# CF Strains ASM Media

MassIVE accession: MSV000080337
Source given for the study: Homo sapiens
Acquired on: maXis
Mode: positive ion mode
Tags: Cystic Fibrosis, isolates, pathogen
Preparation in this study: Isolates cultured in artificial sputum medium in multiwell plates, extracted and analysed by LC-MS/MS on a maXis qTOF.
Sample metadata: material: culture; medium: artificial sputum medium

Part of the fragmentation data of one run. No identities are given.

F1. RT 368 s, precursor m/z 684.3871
strong (>30%): 270.1854
medium (5-30%): 268.1695 271.1889 437.1946
weak (<5%): 270.1528 272.1917 286.8875 360.2722 400.1469 438.2027 439.1985 482.3545 516.9633 642.1700

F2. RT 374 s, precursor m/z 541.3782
strong (>30%): 270.1857 272.2010
medium (5-30%): 271.1887 273.2040

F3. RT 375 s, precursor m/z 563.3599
strong (>30%): 292.1674 294.1820
medium (5-30%): 133.0597 271.1667 273.2066 293.1726 294.2267 295.1822 296.2556 309.3123 312.1225 312.1998 357.1588 471.1179

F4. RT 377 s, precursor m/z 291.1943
strong (>30%): 159.0677 160.0716 172.0778 187.0940 289.1987
medium (5-30%): 130.0643 161.0772 173.0819 175.0636 176.0689 186.0916 188.1012 201.1105 288.1939

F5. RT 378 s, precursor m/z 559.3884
strong (>30%): 272.2017 288.1977 289.1996
medium (5-30%): 160.0658 270.1856 271.1916 272.1135 273.2050 275.2936 288.0334 400.8908 421.1034 502.2540 524.1428

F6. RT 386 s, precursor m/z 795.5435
strong (>30%): 795.5469
medium (5-30%): 117.0924 119.0971 190.9994 367.1541 379.1368 384.2203 391.1597 417.2819 437.1999 438.1923 589.0685 679.3709 705.3233

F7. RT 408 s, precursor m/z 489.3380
strong (>30%): 489.3441
medium (5-30%): 164.9309 168.9710 184.9763 191.1478 250.0932 280.9990 311.1833 316.1848 328.7311 365.1597 376.2470 401.2610 474.2337

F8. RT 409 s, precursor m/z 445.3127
strong (>30%): 445.3102
medium (5-30%): 84.0822 116.0429 188.9582 200.8709 206.9709 237.1256 293.8994 295.1992 311.2012 326.9424 341.1397 344.1053 397.0592

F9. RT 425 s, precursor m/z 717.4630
strong (>30%): 421.2338 422.2329
medium (5-30%): 121.0991 184.0730 266.2563 316.2326 321.1464 384.7310 421.0016 538.2888 575.5007 576.5109 577.5154 621.0243

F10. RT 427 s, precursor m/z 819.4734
strong (>30%): 184.0751 421.2303 422.2346
medium (5-30%): 184.1015 213.1334 420.9316 422.3202 423.2425 443.0552 445.8253 516.0286 541.1863 633.4155 663.3481

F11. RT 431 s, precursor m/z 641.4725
strong (>30%): 343.2232 344.2230
medium (5-30%): 227.1978 243.2872 257.2611 274.1833 326.3102 335.1695 337.2007 343.2791 345.1240 353.2382 373.2341 465.2298

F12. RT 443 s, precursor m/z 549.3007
strong (>30%): 379.1713 380.1740
medium (5-30%): 104.9896 116.9901 132.9887 146.9973 207.1284 233.1112 247.2064 247.2471 253.1014 319.2326 350.1609 453.2302

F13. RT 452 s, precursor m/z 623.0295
strong (>30%): 83.0501 319.2261 320.2281 323.2593 352.9518 413.9914 415.9631 477.9912 540.0083 554.2588 558.0127 623.0323
medium (5-30%): 181.1600 320.9891

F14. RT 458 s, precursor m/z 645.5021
strong (>30%): 345.2368
medium (5-30%): 97.0610 111.0454 111.0841 144.0787 153.1296 157.0496 181.1621 199.1868 341.2130 343.2260 346.2376 377.2424 386.2762

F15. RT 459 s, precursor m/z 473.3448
strong (>30%): 473.3436
medium (5-30%): 116.0750 146.0612 148.0982 151.1082 170.0735 172.1224 211.0257 245.1012 249.1102 264.1680 270.0482 397.0552 416.1292

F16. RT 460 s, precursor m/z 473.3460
strong (>30%): 473.3432
medium (5-30%): 139.0695 160.0180 175.1084 184.0205 209.8550 225.0605 252.1598 264.2715 336.1758 339.2174 415.3431 437.2623 471.2325

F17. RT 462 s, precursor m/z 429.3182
strong (>30%): 429.3186
medium (5-30%): 132.9932 160.0759 161.9222 168.9116 175.1505 181.0529 204.9996 322.2081 326.0229 339.2208 349.1423 387.0426 410.3125

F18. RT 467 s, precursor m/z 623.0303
strong (>30%): 321.2393
medium (5-30%): 322.2457 393.1792 393.9735 475.9946 477.9864 540.0101 545.4023 558.0182 558.0604 602.4451 619.4457 620.4368 623.0318

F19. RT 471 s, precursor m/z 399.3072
strong (>30%): 399.3074
medium (5-30%): 111.0508 135.1131 184.0747 199.0693 210.0857 258.7653 264.2622 267.2890 277.1805 300.9102 310.3075 341.2063 357.1367

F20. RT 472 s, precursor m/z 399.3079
strong (>30%): 399.3057
medium (5-30%): 109.1194 137.8206 171.1174 175.1426 181.1572 184.0718 233.1661 313.2087 320.2024 340.3620 343.2246 379.3227 397.3011

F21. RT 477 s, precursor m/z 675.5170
strong (>30%): 321.2419
medium (5-30%): 272.8522 279.0801 294.8549 319.2147 322.2457 347.2067 375.2304 377.2666 378.2695 381.2623 392.3052 453.1926 633.2960

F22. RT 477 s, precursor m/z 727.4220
strong (>30%): 435.3066 727.4200
medium (5-30%): 184.0800 239.0920 261.1304 315.1091 333.1209 372.2519 377.2679 426.2141 436.3096 531.2856 543.4880 595.8719

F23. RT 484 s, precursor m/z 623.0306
strong (>30%): 393.9670 455.9861 540.0038 558.0159 623.0332
medium (5-30%): 124.1077 170.9638 289.9431 352.9458 372.9767 433.9969 475.9885 477.9932 543.4448

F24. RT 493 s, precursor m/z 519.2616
strong (>30%): 519.2633
medium (5-30%): 184.0664 242.9495 247.1003 252.0589 256.0065 260.1612 264.9993 303.1139 310.8877 322.0441 363.1682 369.3580 390.2444

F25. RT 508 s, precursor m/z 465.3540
strong (>30%): 465.3559
medium (5-30%): 121.0641 131.0838 227.0990 239.1535 240.1505 255.2407 311.2932 329.3228 347.3398 353.2422 360.9558 368.3496 374.3566

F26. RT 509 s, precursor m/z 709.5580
strong (>30%): 353.2659 379.2809
medium (5-30%): 116.0837 182.1218 184.0707 219.0564 293.1232 333.1831 350.2466 354.2675 354.3171 373.2651 377.4398 380.2872

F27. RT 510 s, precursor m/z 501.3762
strong (>30%): 501.3755
medium (5-30%): 72.0430 79.0489 95.0874 109.1008 141.0693 142.9478 214.0166 233.1572 253.1427 296.1361 357.1253 390.2093 498.3330

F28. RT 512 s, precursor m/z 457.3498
strong (>30%): 457.3484
medium (5-30%): 149.1355 177.1662 184.0718 202.1012 204.1949 206.0455 224.1340 245.0329 286.1777 289.0634 333.1902 349.2835 360.1591

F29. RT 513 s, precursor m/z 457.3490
strong (>30%): 457.3507
medium (5-30%): 82.0765 89.0607 95.0862 111.0401 151.0423 162.0613 166.0663 170.0943 171.0081 171.1043 277.2090 438.3810 446.7656

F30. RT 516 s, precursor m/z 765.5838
strong (>30%): 409.2921 410.2949
medium (5-30%): 153.1579 180.0085 184.0752 185.0736 235.1675 376.3146 398.1769 409.3574 411.2976 575.5033 627.5296 763.4163

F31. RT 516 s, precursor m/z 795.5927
strong (>30%): 409.2931
medium (5-30%): 127.1019 184.0784 197.0520 230.7440 276.1616 394.3702 409.3497 410.2951 436.3013 465.2595 495.4097 793.4863 793.5442

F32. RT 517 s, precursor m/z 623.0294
strong (>30%): 540.0078 558.0156 559.0231 623.0359
medium (5-30%): 163.1207 184.9843 185.0763 290.9284 316.0045 457.9777 477.9828 505.6006 542.0119 558.1031

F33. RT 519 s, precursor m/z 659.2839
strong (>30%): 659.2902
medium (5-30%): 108.0567 169.0718 230.1465 267.1300 297.2589 324.1914 325.2078 407.2963 415.1608 486.2918 519.2891 583.2356 641.3896

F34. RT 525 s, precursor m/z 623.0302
strong (>30%): 456.0003 477.9859 540.0039 541.0057 558.0062 623.0289
medium (5-30%): 122.0020 226.9851 242.8595 277.1934 309.2914 310.0540 408.3240 417.2372

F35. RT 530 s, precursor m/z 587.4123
strong (>30%): 587.4133
medium (5-30%): 181.0341 185.0801 190.1351 203.0858 216.1395 263.1666 284.2706 332.1460 421.2509 438.3210 438.3521 470.3330 585.4768

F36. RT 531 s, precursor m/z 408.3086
strong (>30%): 105.0752 125.0041 136.0735 150.9984 171.0004 178.1173 182.0866 182.1163 184.0712 195.0953 201.0147 237.0706 250.1760 264.2676

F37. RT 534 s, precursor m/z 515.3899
strong (>30%): 515.3861
medium (5-30%): 205.1191 237.1194 239.1102 248.1261 262.0947 283.2594 315.2206 405.2212 412.2012 449.3659 467.0536 471.3551 498.3724

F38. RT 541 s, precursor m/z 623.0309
strong (>30%): 455.9880 477.9921 540.0034 558.0145 621.3781 623.0335
medium (5-30%): 266.9865 311.9434 319.7151 332.9470 337.1605 413.9831 484.4087 577.3887

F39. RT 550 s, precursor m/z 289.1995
strong (>30%): 147.0671 175.0619
medium (5-30%): 123.0980 144.0789 146.0607 148.0743 176.0657 177.0684 187.0594 188.0715 189.0746 202.0839 230.1197 289.1994

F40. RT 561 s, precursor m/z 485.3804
strong (>30%): 485.3777
medium (5-30%): 100.0785 206.1910 207.0682 227.1947 242.1568 245.8300 269.9797 313.1910 350.3542 357.1474 385.7140 428.0172 468.3562

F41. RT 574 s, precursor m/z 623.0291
strong (>30%): 260.1657 351.9548 415.9712 540.0018 623.0320
medium (5-30%): 137.0957 227.9234 264.2679 268.9812 281.1573 391.3091 455.9964 477.9870 558.0220

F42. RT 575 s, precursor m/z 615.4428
strong (>30%): 615.4422
medium (5-30%): 144.0836 157.1244 166.0932 263.1611 311.2955 312.3123 313.3012 431.2931 513.3947 612.6315 612.8234 613.4214 613.9261

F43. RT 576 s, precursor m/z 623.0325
strong (>30%): 184.0745 395.9551 540.0044 558.0130 623.0314
medium (5-30%): 171.1017 258.2505 267.9358 321.2383 323.3152 393.9765 475.9930 477.9860 600.6121

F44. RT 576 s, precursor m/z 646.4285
strong (>30%): 280.1557 534.3033 646.4299
medium (5-30%): 87.0463 117.0955 205.1222 234.1507 422.1783 474.2777 529.3398 535.3133 586.4105 587.4011 644.4185

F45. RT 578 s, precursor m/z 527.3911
strong (>30%): 527.3897
medium (5-30%): 122.1052 130.1273 177.1609 185.0142 212.1333 243.1309 251.0468 272.2251 303.9208 307.1069 363.2441 417.2211 481.4166

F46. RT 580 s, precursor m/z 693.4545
strong (>30%): 87.0443 691.4661 691.5130 693.4537
medium (5-30%): 119.0406 260.1609 317.2105 362.1800 367.3660 381.2683 551.5065 552.4997 608.0098 631.3951

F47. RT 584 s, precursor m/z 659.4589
strong (>30%): 659.4571
medium (5-30%): 145.0869 284.8139 335.2155 344.9761 352.4371 353.2052 376.2046 445.2682 547.3364 551.3311 599.4428 600.4434 607.3906

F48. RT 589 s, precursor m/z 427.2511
strong (>30%): 164.9859 179.0022 180.9810 194.9947 198.9902 213.0068 214.9866 229.0005
medium (5-30%): 181.9766 196.9753 198.9660 230.9794 247.0627 265.0746

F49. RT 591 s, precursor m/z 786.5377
strong (>30%): 184.0737
medium (5-30%): 175.1317 185.0780 186.1232 215.1448 233.1762 244.1703 273.1863 393.2926 396.3073 413.2612 606.5577 784.5757 786.5425

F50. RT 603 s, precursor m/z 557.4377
strong (>30%): 557.4370
medium (5-30%): 189.1250 204.0956 214.0950 249.1732 254.2475 270.0615 272.1038 281.2591 372.2364 386.2414 488.5082 501.4171 515.3116

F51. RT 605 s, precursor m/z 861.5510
strong (>30%): 415.1750 471.2386 527.3010 528.3030 581.2365
medium (5-30%): 416.1782 472.2410 563.2252 583.3619 584.3722 619.2904 637.2989 675.3549 731.4136

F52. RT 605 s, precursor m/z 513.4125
strong (>30%): 513.4120
weak (<5%): 189.0732 199.8413 217.8108 256.2595 257.2665 260.1517 273.7986 292.9940 351.6954 380.3768 399.1897 469.3323 487.4064

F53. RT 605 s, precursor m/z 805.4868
strong (>30%): 184.0724 415.1744 416.1821 471.2385 527.2998 528.3020
medium (5-30%): 163.1138 175.1310 349.2578 472.2426 529.3073 583.3600 619.2943 675.3447

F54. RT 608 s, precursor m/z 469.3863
strong (>30%): 469.3857
medium (5-30%): 254.2476 270.2439 360.2122 466.5318
weak (<5%): 80.9495 95.0845 127.0774 139.0790 144.1004 163.0270 167.1081 227.1999 426.3332

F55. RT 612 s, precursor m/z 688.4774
strong (>30%): 688.4717
medium (5-30%): 183.2070 234.2205 251.0910 261.1335 310.1450 325.1654 377.2735 576.3532 628.4569 629.4547 631.4146 686.4611 686.5198

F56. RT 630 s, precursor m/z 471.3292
strong (>30%): 471.3238
medium (5-30%): 82.9451 98.9859 117.0559 129.0728 148.9584 198.0832 248.0950 262.1368 345.7929 361.2179 433.2895 445.3805 469.2346

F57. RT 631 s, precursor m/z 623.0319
strong (>30%): 291.9506 373.9603 455.9939 541.0190 620.4201 621.3991 623.0317
medium (5-30%): 216.0919 233.0294 339.1015 366.3763 413.9669 497.3878 620.3695

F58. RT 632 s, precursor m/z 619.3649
strong (>30%): 455.9852 540.0080 559.5140 619.3649
medium (5-30%): 95.0874 225.9890 263.2612 280.0138 460.4190 541.0060 574.3691 597.2070 617.4443 617.5170

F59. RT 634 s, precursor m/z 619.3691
strong (>30%): 220.1080 303.2247 477.9842 540.0112 541.0030 558.0213 619.3680
medium (5-30%): 126.0264 198.0776 264.2620 267.9294 280.3232 338.3042 616.5909

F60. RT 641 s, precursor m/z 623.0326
strong (>30%): 137.0957 188.0140 190.9088 264.2684 282.2723 402.7319 433.7280 455.9898 477.9866 540.0037 558.0133 619.3768 621.3729 623.0286

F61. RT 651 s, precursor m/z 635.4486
strong (>30%): 635.4484
medium (5-30%): 164.9261 215.1669 251.1385 264.2759 274.1804 409.1842 460.4236 463.8465 521.3228 523.3273 524.3247 632.6277 633.4317

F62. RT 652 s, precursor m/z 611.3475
strong (>30%): 313.1821 553.3888 609.3388
medium (5-30%): 87.0426 148.1736 263.2015 283.2656 310.3085 311.3055 314.1830 354.2007 524.9908 554.3928 609.1934

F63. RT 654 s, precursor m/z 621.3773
strong (>30%): 313.1801 553.3892
medium (5-30%): 130.1569 203.7721 232.9811 263.1995 291.9130 313.2310 314.1840 540.0069 554.3941 555.3887 618.5960 619.3688

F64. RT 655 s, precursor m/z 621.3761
strong (>30%): 313.1816 553.3886 554.3904 619.3695
medium (5-30%): 103.0555 117.0946 263.1960 291.9297 311.8101 314.1841 350.9611 477.9894 573.3600 619.4443

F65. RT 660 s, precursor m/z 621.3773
strong (>30%): 313.1791 553.3870 619.3678
medium (5-30%): 104.9978 124.0481 161.0963 229.9297 264.2705 315.1733 331.9559 395.9831 540.1004 558.0156 619.4387

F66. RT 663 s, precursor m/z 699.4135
strong (>30%): 184.0729 699.4164
medium (5-30%): 166.1001 167.0979 168.0884 168.1106 261.1433 264.2645 276.1521 298.3226 370.2029 576.5298 646.9248 678.4289

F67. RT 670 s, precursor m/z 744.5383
strong (>30%): 744.5381
medium (5-30%): 200.1083 205.0830 251.0878 269.1043 308.1542 572.3900 602.5119 603.5244 605.5444 606.5519 632.4130 684.5133 742.5274

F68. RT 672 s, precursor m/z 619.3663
strong (>30%): 264.2678 265.2679 619.3651
medium (5-30%): 83.0845 95.0855 105.9839 189.9653 206.8882 219.2035 262.2548 302.9202 339.2848 616.5790 617.5272

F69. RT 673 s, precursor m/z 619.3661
strong (>30%): 616.5657 617.5781 619.3679
medium (5-30%): 149.9526 236.2332 249.9870 285.2946 311.9511 337.1212 477.9781 540.0004 597.0477 616.6216 617.3948

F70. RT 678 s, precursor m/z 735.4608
strong (>30%): 101.0733 114.9790 164.0056 184.0732 250.8106 283.2662 308.1447 348.9938 415.3148 514.9904 597.5176 696.4717 699.3757 733.5648

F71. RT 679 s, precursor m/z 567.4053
strong (>30%): 264.2686 282.2792 310.3082 312.3171 327.1942 327.3366
medium (5-30%): 85.0291 252.2658 265.2794 281.2959 283.2801 299.3039 311.3140 313.1826

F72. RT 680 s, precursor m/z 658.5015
strong (>30%): 656.4889 658.5006
medium (5-30%): 117.0882 179.0950 182.0466 265.2549 373.2304 432.2245 434.2514 544.3580 545.3542 546.3787 547.3846 655.5126

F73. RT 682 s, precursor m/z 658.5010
strong (>30%): 658.5013
medium (5-30%): 137.0585 179.1775 207.0655 225.0745 289.2325 489.3171 544.3600 546.3728 549.3499 563.9459 601.4602 641.5008 656.4896

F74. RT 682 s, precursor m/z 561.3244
strong (>30%): 559.3860 559.5153 561.3287
medium (5-30%): 266.2855 282.2797 299.3052 310.3077 317.2003 439.3475 451.3026 498.3817 515.3146 516.3292 559.4590

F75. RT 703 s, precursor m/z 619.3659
strong (>30%): 619.3685
medium (5-30%): 99.0809 113.0582 157.0996 229.1437 336.9893 413.9794 458.2931 496.3160 558.0092 583.3809 615.5825 617.3149 617.4384

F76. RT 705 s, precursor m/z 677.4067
strong (>30%): 677.4059
medium (5-30%): 117.0881 163.1106 165.1608 186.1271 294.3119 310.2219 413.1785 438.3311 439.9099 482.3153 631.4187 635.5630 674.6580

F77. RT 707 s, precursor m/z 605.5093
strong (>30%): 323.2556 550.4457 603.4031 603.5651 605.5125
medium (5-30%): 203.1337 203.8171 242.2834 264.1582 283.1254 323.2933 525.3672 589.2368 602.9031

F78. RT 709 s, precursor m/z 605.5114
strong (>30%): 603.4005 605.5126
medium (5-30%): 171.1197 177.1315 179.1213 184.8869 191.0322 289.1374 297.1626 323.2534 418.2484 431.2346 475.3230 536.3729

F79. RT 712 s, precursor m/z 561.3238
strong (>30%): 559.3809 559.5145 561.3218
medium (5-30%): 138.9010 151.0694 159.0140 276.2348 308.2963 310.3115 370.0310 469.0972 490.2766 515.3213 559.5611

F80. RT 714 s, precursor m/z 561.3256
strong (>30%): 559.3802 559.5182 561.3243
medium (5-30%): 181.0903 196.0265 233.1478 433.4174 440.1683 457.2719 515.3239 517.4380 542.5370 555.3680 559.6140

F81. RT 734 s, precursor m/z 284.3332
strong (>30%): 175.0605 186.0561
medium (5-30%): 116.9743 118.0685 146.0605 147.0683 174.0546 177.0738 187.0581 188.0717 196.0797 200.0667 201.0791 202.0896

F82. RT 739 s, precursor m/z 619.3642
strong (>30%): 573.3568 619.3644
medium (5-30%): 134.9999 147.9607 156.9876 216.9200 235.8543 275.9376 333.2923 403.0237 450.2100 466.9685 477.9865 574.3661

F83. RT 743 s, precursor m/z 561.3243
strong (>30%): 559.3828 561.3243
medium (5-30%): 107.9660 135.0024 156.9976 229.0806 258.0975 283.1496 296.1910 507.3374 515.3194 515.3836 521.0672 559.5194

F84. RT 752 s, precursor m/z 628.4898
strong (>30%): 560.5004 561.4966
medium (5-30%): 177.0897 216.9317 219.1066 279.0037 297.2833 313.2794 355.0698 359.2134 373.0157 451.3874 465.8222 596.4499

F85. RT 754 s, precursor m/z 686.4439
strong (>30%): 560.4996 561.5082
medium (5-30%): 120.9680 175.0297 231.9719 288.8272 398.9634 492.1577 520.8402 562.5105 663.1592 683.5677 684.5461 686.4437

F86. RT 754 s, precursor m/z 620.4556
strong (>30%): 560.5013 561.5024
medium (5-30%): 267.9330 311.2948 331.1112 340.3662 359.7977 418.9736 457.8171 539.9938 562.5009 617.4551 617.5970 618.5969

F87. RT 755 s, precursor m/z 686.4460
strong (>30%): 560.5024 561.5074
medium (5-30%): 157.1247 162.9181 169.1290 183.2101 221.0412 283.2580 301.2725 341.0156 365.0085 562.4512 563.5361 652.3872

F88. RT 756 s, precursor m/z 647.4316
strong (>30%): 264.2706 282.2768 647.4274
medium (5-30%): 112.8934 178.9781 221.0735 252.2706 253.2756 265.2749 394.2288 560.5051 588.8956 632.6221 645.5687

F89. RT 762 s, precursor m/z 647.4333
strong (>30%): 264.2696
medium (5-30%): 107.0837 117.0990 132.0986 142.1291 242.9373 265.2656 282.2833 292.3004 417.2459 563.9983 630.6249 640.1125 647.4288

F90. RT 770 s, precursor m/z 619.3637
strong (>30%): 619.3654
medium (5-30%): 115.0770 130.1634 138.9522 183.9421 251.1253 371.9675 409.1345 439.0927 477.9723 537.4005 560.4960 616.5779 616.7199

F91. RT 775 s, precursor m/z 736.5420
strong (>30%): 131.0360 162.9991 164.0108 184.0746 193.0932 203.1313 283.2631 476.8048 551.3286 609.4282 663.4611 670.6324 722.3855 730.5052
